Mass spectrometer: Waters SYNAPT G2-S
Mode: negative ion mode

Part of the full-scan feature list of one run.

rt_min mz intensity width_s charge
1.24 157.013 9.5e2 20 -
1.24 206.986 8.0e2 20 -
1.24 366.078 4.9e2 40 -
1.24 180.912 4.4e2 40 -
1.24 352.109 3.3e2 17 -
1.32 168.029 1.8e3 23 -
1.32 154.062 1.0e3 17 -
1.32 463.011 9.0e2 23 -
1.32 314.938 8.9e2 12 -
1.32 227.101 6.8e2 20 -
1.32 289.083 6.3e2 23 -
1.32 404.019 5.8e2 25 -
1.32 270.957 5.1e2 40 -
1.38 234.000 1.3e3 17 -
1.38 186.928 8.7e2 25 -
1.38 449.030 3.6e2 17 -
1.46 382.025 2.4e3 15 -
1.46 166.013 2.1e3 12 -
1.46 198.039 1.6e3 15 -
1.46 280.988 1.5e3 37 -
1.46 267.071 1.3e3 23 -
1.46 152.071 1.3e3 15 -
1.46 216.032 1.2e3 15 -
1.46 129.056 5.9e2 23 -
1.46 273.092 5.3e2 20 -
1.46 121.029 3.8e2 32 -
1.52 108.045 2.0e3 16 -
1.52 265.029 2.0e3 23 -
1.52 280.026 1.9e3 16 -
1.52 103.040 1.8e3 32 -
1.52 250.037 8.8e2 12 -
1.52 173.045 4.5e2 32 -
1.52 112.985 4.2e2 23 -
1.52 331.085 4.1e2 28 -
1.52 280.081 3.9e2 15 -
1.52 396.045 3.6e2 37 -
1.58 135.031 2.0e3 15 -
1.58 359.052 1.7e3 45 -
1.58 163.025 1.5e3 17 -
1.58 210.038 1.2e3 28 -
1.58 171.028 9.1e2 24 -
1.58 381.032 8.4e2 25 -
1.58 174.955 6.9e2 28 -
1.58 273.058 5.8e2 32 -
1.58 259.128 5.0e2 20 -
1.58 145.930 4.9e2 20 -
1.66 317.047 2.1e3 15 -
1.66 339.028 1.5e3 15 -
1.66 143.034 1.1e3 37 -
1.66 205.984 7.8e2 37 -
1.66 481.080 7.2e2 20 -
1.66 367.048 5.7e2 28 -
1.71 307.044 2.2e3 21 -
1.71 355.084 1.6e3 28 -
1.71 246.041 1.4e3 21 -
1.71 294.062 1.0e3 17 -
1.79 355.061 2.3e3 37 -
1.79 202.070 1.5e3 17 -
1.79 175.060 1.1e3 25 -
1.79 213.086 1.0e3 25 -
1.85 359.095 2.3e3 17 -
1.85 445.091 2.1e3 20 -
1.85 433.125 1.2e3 29 -
1.85 364.157 1.2e3 25 -
1.93 264.088 2.1e3 16 -
1.93 387.087 1.8e3 21 -
1.93 169.013 1.6e3 49 -
1.93 266.066 7.4e2 25 -
1.99 103.003 1.8e3 75 -
1.99 366.077 1.7e3 21 -
1.99 567.032 1.1e3 16 -
1.99 435.179 7.3e2 34 -
2.05 290.067 2.4e3 24 -
2.05 431.149 1.8e3 41 -
2.05 313.052 1.5e3 26 -
2.14 341.140 1.9e3 21 -
2.14 417.133 1.8e3 45 -
2.14 143.071 1.5e3 26 -
2.14 209.042 1.4e3 25 -
2.20 405.133 1.4e3 26 -
2.20 228.086 1.3e3 21 -
2.28 261.131 2.1e3 17 -
2.28 391.154 1.9e3 50 -
2.28 409.146 1.5e3 34 -
2.42 349.128 1.9e3 24 -
2.42 402.143 1.6e3 41 -
2.48 443.149 2.0e3 49 -
2.48 459.179 1.1e3 46 -
2.48 449.195 1.0e3 37 -
2.54 257.101 2.1e3 37 -
2.62 393.170 2.1e3 34 -
2.62 427.154 1.6e3 33 -
2.62 427.115 1.5e3 34 -
2.62 471.178 1.4e3 33 -
2.62 245.137 1.3e3 58 -
2.62 473.193 1.2e3 29 -
2.62 376.138 7.7e2 29 -
2.68 116.928 2.2e3 33 -
2.68 463.210 1.7e3 49 -
2.68 433.163 1.5e3 58 -
